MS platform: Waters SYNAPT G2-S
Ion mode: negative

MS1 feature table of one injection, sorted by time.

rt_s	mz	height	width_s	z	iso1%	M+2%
727	686.730	2.0e2	84	-	-	-
727	165.978	1.5e2	25	-	-	-
732	389.154	3.9e2	31	-	-	-
732	256.900	3.8e2	31	-	-	-
732	848.744	2.7e2	72	-	-	-
732	237.942	2.7e2	31	-	-	-
732	730.797	2.5e2	51	-	-	-
732	265.936	2.3e2	43	-	-	-
735	700.706	2.4e2	96	-	-	-
735	341.136	2.1e2	44	-	-	-
735	836.665	1.5e2	48	-	-	-
735	450.828	1.1e2	36	-	-	-
740	570.814	4.4e2	20	-	-	-
740	409.303	2.8e2	56	-	-	-
740	516.814	2.0e2	28	-	-	-
744	804.737	3.1e2	40	-	-	-
744	181.974	2.5e2	48	-	-	-
744	812.667	1.6e2	76	-	-	-
744	808.737	1.5e2	40	-	-	-
747	209.078	5.2e2	64	-	-	-
747	722.768	4.3e2	59	-	-	-
747	197.990	3.2e2	44	-	-	-
747	485.865	2.4e2	51	-	-	-
747	838.685	2.2e2	25	-	-	-
752	355.153	9.8e2	168	-	-	-
752	187.096	5.2e2	20	-	-	-
752	806.774	3.2e2	28	-	-	-
752	726.709	3.1e2	28	-	-	-
752	294.181	2.4e2	21	-	-	-
752	653.773	1.3e2	53	-	-	-
755	321.206	1.4e3	20	1	13	-
755	425.251	5.7e2	31	-	-	-
755	364.864	4.6e2	40	-	-	-
755	668.749	3.9e2	60	-	-	-
755	780.722	3.7e2	51	-	-	-
755	491.350	3.7e2	36	-	-	-
755	239.066	3.4e2	33	-	-	-
755	664.814	1.7e2	33	-	-	-
755	100.925	1.6e2	31	-	-	-
760	279.161	1.2e3	28	-	-	-
